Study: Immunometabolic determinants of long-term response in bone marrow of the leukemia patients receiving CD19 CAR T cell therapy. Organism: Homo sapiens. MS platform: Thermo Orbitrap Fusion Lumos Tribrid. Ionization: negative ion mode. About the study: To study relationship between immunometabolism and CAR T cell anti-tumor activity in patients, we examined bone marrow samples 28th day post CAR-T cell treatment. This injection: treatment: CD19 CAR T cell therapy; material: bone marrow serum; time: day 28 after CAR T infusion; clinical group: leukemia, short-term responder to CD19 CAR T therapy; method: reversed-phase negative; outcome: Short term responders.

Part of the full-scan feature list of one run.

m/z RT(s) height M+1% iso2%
557.0058 662 3.9e5 - -
575.0351 662 3.9e5 - -
537.0381 662 3.8e5 - -
164.9968 662 3.8e5 - -
571.0220 662 3.7e5 - -
412.9869 662 3.4e5 - -
495.0460 662 3.3e5 - -
581.0446 662 3.3e5 - -
173.0030 662 3.2e5 - -
519.4055 663 5.3e5 - -
205.0092 663 5.1e5 - -
134.8652 663 4.6e5 - -
661.0310 663 4.3e5 - -
547.0025 663 3.9e5 - -
551.0154 663 3.9e5 - -
294.9824 663 3.6e5 - -
526.9964 663 3.6e5 - -
649.0322 663 3.3e5 - -
643.0406 663 4.3e5 - -
792.5324 664 6.3e5 - -
102.9332 664 3.6e5 - -
609.0183 664 3.5e5 - -
463.3434 665 1.1e6 - -
421.3329 665 9.1e5 - -
273.1343 665 7.1e5 - -
132.8678 665 7.0e5 - -
243.0874 665 6.3e5 - -
365.2464 665 5.6e5 - -
491.3743 665 5.2e5 - -
213.0768 665 4.5e5 - -
667.5343 665 4.3e5 - -
343.1400 665 4.1e5 - -
325.1845 665 2.8e5 - -
215.0924 665 9.8e5 - -
157.0506 665 9.7e5 - -
359.2077 665 7.7e5 - -
231.0874 665 5.9e5 - -
229.1082 665 5.1e5 - -
257.1031 665 4.9e5 - -
271.1187 665 4.7e5 - -
259.1187 665 4.4e5 - -
339.2000 665 4.4e5 - -
187.0612 665 4.3e5 - -
448.3519 665 4.2e5 - -
375.2752 666 9.6e5 - -
489.3587 666 9.5e5 - -
591.0281 666 3.8e5 - -
151.0708 666 3.2e5 - -
178.2962 666 7.5e5 - -
509.3848 666 6.1e5 - -
581.0060 667 2.9e5 - -
511.4005 667 9.3e5 - -
517.3901 668 1.3e6 36 -
467.3146 668 7.1e5 - -
254.9866 668 6.3e5 - -
292.9853 668 5.7e5 - -
506.9900 668 3.0e5 - -
541.0507 669 3.8e5 - -
651.0276 669 3.6e5 - -
589.0126 669 3.5e5 - -
407.0335 669 3.4e5 - -
537.0382 669 3.3e5 - -
555.0468 669 3.1e5 - -
661.0315 670 4.7e5 - -
605.0263 670 4.1e5 - -
421.0298 670 3.9e5 - -
621.0385 670 3.7e5 - -
465.0368 670 3.4e5 - -
433.3326 670 5.8e5 - -
381.3374 670 5.3e5 - -
557.4579 670 4.0e5 - -
344.9794 670 3.4e5 - -
589.4475 670 3.1e5 - -
553.0317 672 3.5e5 - -
387.0260 672 1.3e6 - -
191.0135 672 4.6e5 - -
330.9823 672 4.5e5 - -
573.0378 672 4.3e5 - -
575.0348 672 3.9e5 - -
743.5430 672 3.9e5 - -
571.0222 672 3.8e5 - -
351.0257 672 3.2e5 - -
341.0228 672 3.1e5 - -
339.1999 672 2.9e5 - -
528.9931 673 4.5e5 - -
625.0503 673 4.1e5 - -
455.0339 673 3.3e5 - -
467.3145 673 6.6e5 - -
266.9870 673 6.6e5 - -
135.0063 673 2.7e5 - -
559.3983 674 9.6e5 - -
317.0231 674 4.1e5 - -
489.3571 675 6.7e5 - -
258.9814 675 4.3e5 - -
693.0367 675 2.9e5 - -
419.0329 677 1.2e6 - -
223.0000 677 8.9e5 - -
152.9969 677 8.2e5 - -
359.0135 677 7.7e5 - -
116.9957 677 5.5e5 - -
210.9997 677 5.2e5 - -
493.3901 677 5.1e5 - -
465.0549 677 5.0e5 - -
245.0033 677 4.8e5 - -
319.0193 677 4.4e5 - -
142.9926 677 4.4e5 - -
581.0060 677 3.7e5 - -
378.9833 677 3.7e5 - -
295.0192 677 3.5e5 - -
390.9838 677 3.1e5 - -
286.9935 677 9.1e5 - -
159.0074 677 5.8e5 - -
435.3485 677 4.9e5 - -
164.9968 677 4.7e5 - -
277.0100 677 4.2e5 - -
263.0121 677 4.2e5 - -
224.9982 677 4.2e5 - -
557.0058 677 4.0e5 - -
307.0189 677 4.0e5 - -
538.9965 677 3.8e5 - -
221.0040 677 3.7e5 - -
322.9941 678 1.1e6 - -
287.0323 678 3.4e5 - -
426.9838 678 3.4e5 - -
290.9878 679 6.2e5 - -
188.9979 679 5.7e5 - -
328.9857 679 4.0e5 - -
615.0088 680 4.3e5 - -
477.0180 680 1.1e6 - -
561.0372 680 9.6e5 - -
593.0250 680 4.7e5 - -
445.0117 681 1.2e6 - -
507.0280 681 8.9e5 - -
131.0350 681 6.2e5 - -
117.0193 681 3.9e5 - -
133.9236 682 1.3e6 - -
273.0165 682 1.3e6 - -
334.9949 682 1.2e6 - -
385.0105 682 1.2e6 - -
397.0110 682 1.1e6 - -
350.9888 682 1.0e6 - -
499.0210 682 9.6e5 - -
331.0007 682 9.4e5 - -
338.9885 682 8.0e5 - -
593.0442 682 8.0e5 - -
252.9907 682 8.0e5 - -
555.0289 682 7.9e5 - -
301.0104 682 7.2e5 - -
377.0228 682 6.7e5 - -
331.0206 682 6.2e5 - -
411.0271 682 5.6e5 - -
212.9978 682 5.5e5 - -
547.0586 682 5.4e5 - -
389.0226 682 4.9e5 - -
200.9979 682 4.8e5 - -
134.8652 682 4.4e5 - -
518.9899 682 3.8e5 - -
327.0257 682 3.6e5 - -
451.0394 682 1.3e6 - -
435.0081 682 1.3e6 - -
379.0011 682 1.2e6 - -
403.0017 682 1.2e6 - -
479.0339 682 1.1e6 - -
467.0145 682 1.1e6 - -
475.0216 682 1.1e6 - -
443.0152 682 1.1e6 - -
307.0005 682 1.1e6 - -
483.0454 682 1.1e6 - -
395.0137 682 1.0e6 - -
435.0274 682 1.0e6 - -
317.0042 682 1.0e6 - -
461.0247 682 9.9e5 - -
559.0414 682 8.7e5 - -
387.0072 682 8.7e5 - -
429.0369 682 8.5e5 - -
298.9941 682 8.4e5 - -
409.0118 682 8.2e5 - -
559.0212 682 8.1e5 - -
345.0158 682 7.7e5 - -
259.0822 682 7.6e5 - -
489.3577 682 7.6e5 - -
565.0490 682 7.6e5 - -
303.0073 682 7.5e5 - -
493.0310 682 7.4e5 - -
113.9262 682 7.2e5 - -
231.0874 682 7.2e5 - -
565.4473 682 7.1e5 - -
187.0612 682 6.7e5 - -
431.0330 682 6.7e5 - -
312.9916 682 6.6e5 - -
513.0366 682 6.5e5 - -
571.0412 682 6.4e5 - -
605.0268 682 6.2e5 - -
269.0027 682 6.2e5 - -
395.0334 682 6.0e5 - -
130.9290 682 5.7e5 - -
229.1081 682 5.6e5 - -
591.0485 682 5.4e5 - -
257.1031 682 5.3e5 - -
417.0366 682 5.3e5 - -
449.0435 682 5.3e5 - -
523.0404 682 5.2e5 - -
639.0288 682 5.2e5 - -
593.0059 682 5.1e5 - -
581.0447 682 5.1e5 - -
583.0021 682 4.6e5 - -
117.9191 682 4.5e5 - -
551.0155 682 4.4e5 - -
495.0461 682 4.4e5 - -
322.9771 682 4.3e5 - -
297.0169 682 3.7e5 - -
403.0208 683 1.1e6 - -
344.9976 683 9.6e5 - -
333.0172 683 8.4e5 - -
367.0197 683 6.6e5 - -
385.0297 683 6.1e5 - -
571.0223 683 5.8e5 - -
375.0263 683 4.5e5 - -
531.0470 683 4.0e5 - -
543.0467 683 8.1e5 - -
223.0198 683 6.9e5 - -
214.9937 683 6.7e5 - -
433.0485 683 6.3e5 - -
265.0103 683 5.2e5 - -
599.0151 683 4.4e5 - -
128.9967 683 4.4e5 - -
209.0041 684 1.0e6 - -
411.3483 684 9.7e5 - -
427.0209 684 9.3e5 - -
369.0354 684 7.8e5 - -
313.0098 684 7.8e5 - -
461.0435 684 6.5e5 - -
255.0261 684 5.7e5 - -
537.0383 684 5.7e5 - -
575.0352 684 4.6e5 - -
330.9824 684 4.2e5 - -
221.0040 684 4.1e5 - -
363.0068 684 1.1e6 - -
511.4004 684 1.1e6 - -
361.0103 684 1.1e6 - -
353.0042 684 1.1e6 - -
533.0427 684 9.9e5 - -
439.3797 684 7.5e5 - -
457.0310 684 6.7e5 - -
615.0461 684 6.7e5 - -
289.0101 684 6.5e5 - -
563.0341 684 6.1e5 - -
543.0282 684 6.1e5 - -
591.0281 684 5.6e5 - -
433.0300 684 5.1e5 - -
173.0030 684 4.9e5 - -
455.0342 684 4.8e5 - -
324.9916 685 1.2e6 - -
495.0281 685 1.1e6 - -
336.9920 685 1.1e6 - -
413.0245 685 1.1e6 - -
511.0402 685 9.1e5 - -
314.9883 685 8.2e5 - -
281.0027 685 7.8e5 - -
491.0339 685 7.6e5 - -
459.0276 685 7.3e5 - -
142.9290 685 6.4e5 - -
489.0374 685 6.0e5 - -
613.0132 685 6.0e5 - -
282.9812 685 5.6e5 - -
231.0056 685 5.5e5 - -
270.9813 685 5.2e5 - -
409.0301 685 5.1e5 - -
470.9898 685 5.0e5 - -
587.0358 685 5.0e5 - -
475.0404 685 4.7e5 - -
497.0610 685 4.4e5 - -
603.0094 685 4.3e5 - -
243.0874 685 4.3e5 - -
118.9269 686 1.3e6 - -
386.9894 686 1.2e6 - -
493.0122 686 1.2e6 - -
367.0017 686 1.2e6 - -
449.3640 686 1.2e6 - -
449.0239 686 1.1e6 - -
417.0174 686 1.1e6 - -
411.0085 686 1.1e6 - -
527.0346 686 1.0e6 - -
491.0157 686 1.0e6 - -
523.0223 686 1.0e6 - -
445.0312 686 1.0e6 - -
429.0179 686 1.0e6 - -
349.0109 686 9.7e5 - -
509.0244 686 9.5e5 - -
365.0044 686 9.4e5 - -
519.4055 686 9.3e5 - -
393.0173 686 9.0e5 - -
549.0381 686 9.0e5 - -
397.0300 686 8.9e5 - -
136.8917 686 8.7e5 - -
481.0302 686 8.6e5 - -
539.0347 686 8.5e5 - -
427.0026 686 8.4e5 - -
287.1136 686 8.2e5 - -
425.0245 686 7.8e5 - -
363.0270 686 7.4e5 - -
531.0276 686 7.2e5 - -
515.0516 686 6.9e5 - -
505.0319 686 6.8e5 - -
509.0440 686 6.8e5 - -
499.0405 686 6.1e5 - -
533.0248 686 6.0e5 - -
503.0343 686 5.8e5 - -
329.1606 686 5.7e5 - -
541.0508 686 5.7e5 - -
423.0275 686 5.4e5 - -
545.0437 686 5.3e5 - -
649.0325 686 5.3e5 - -
521.0438 686 5.3e5 - -
553.0320 686 5.3e5 - -
391.0203 686 5.0e5 - -
443.0338 686 4.8e5 - -
427.0403 686 4.8e5 - -
493.0496 686 4.6e5 - -
407.0337 686 4.6e5 - -
529.0308 686 1.2e6 - -
480.3099 686 1.1e6 - -
400.1480 686 9.5e5 - -
377.0043 686 9.5e5 - -
557.0250 686 9.1e5 - -
305.0231 686 8.6e5 - -
441.0185 686 8.2e5 - -
359.2076 686 8.0e5 - -
477.0375 686 7.9e5 - -
473.0250 686 7.5e5 - -
231.9317 686 7.3e5 - -
128.9285 686 7.3e5 - -
273.0979 686 6.7e5 - -
465.3586 686 6.4e5 - -
483.0275 686 6.1e5 - -
273.1342 686 6.0e5 - -
271.1186 686 4.5e5 - -
525.0559 686 4.4e5 - -
528.9934 686 4.3e5 - -
506.9899 686 4.1e5 - -
421.0296 686 3.7e5 - -
337.0293 687 8.5e5 - -
423.3484 687 6.3e5 - -
102.9320 687 5.9e5 - -
671.0353 687 4.3e5 - -
538.9967 687 4.3e5 - -
575.0537 687 4.1e5 - -
591.0096 687 4.1e5 - -
272.9969 688 9.2e5 - -
127.0012 688 6.2e5 - -
246.9815 688 5.3e5 - -
206.9884 688 4.9e5 - -
164.9969 688 4.5e5 - -
224.9973 688 4.1e5 - -
186.9988 689 5.5e5 - -
463.0398 689 5.6e5 - -
197.0032 689 5.1e5 - -
441.0367 689 4.1e5 - -
284.9970 690 9.2e5 - -
621.0386 690 5.5e5 - -
426.9838 690 3.8e5 - -
173.0030 690 3.7e5 - -
132.9907 690 3.4e5 - -
277.0100 690 3.3e5 - -
491.3744 690 5.5e5 - -
293.0034 690 5.4e5 - -
575.0351 690 3.2e5 - -
261.0158 690 2.8e5 - -
302.9880 691 9.4e5 - -
467.0340 691 8.7e5 - -
238.9946 691 5.7e5 - -
205.0092 691 5.2e5 - -
450.3677 691 3.6e5 - -
285.0164 691 3.5e5 - -
228.9939 691 3.4e5 - -
315.0271 691 3.4e5 - -
597.0562 691 3.0e5 - -
465.3588 692 4.3e5 - -
224.9982 692 3.2e5 - -
253.0102 692 3.7e5 - -
286.9761 693 5.4e5 - -
615.0087 693 3.8e5 - -
236.9793 693 2.6e5 - -
605.2390 695 1.3e6 - -
506.9901 695 2.7e5 - -
178.2952 696 5.1e5 - -
621.0383 696 4.3e5 - -
792.5321 696 3.7e5 - -
637.0334 696 2.8e5 - -
180.9894 696 2.7e5 - -
575.0351 696 2.6e5 - -
192.9288 696 2.4e5 - -
136.8917 697 4.2e5 - -
453.3953 698 9.3e5 - -
475.3790 698 5.6e5 - -
273.1342 698 3.4e5 - -
369.1740 698 1.2e6 - -
157.0507 698 4.6e5 - -
577.4832 698 3.4e5 - -
229.1081 698 3.2e5 - -
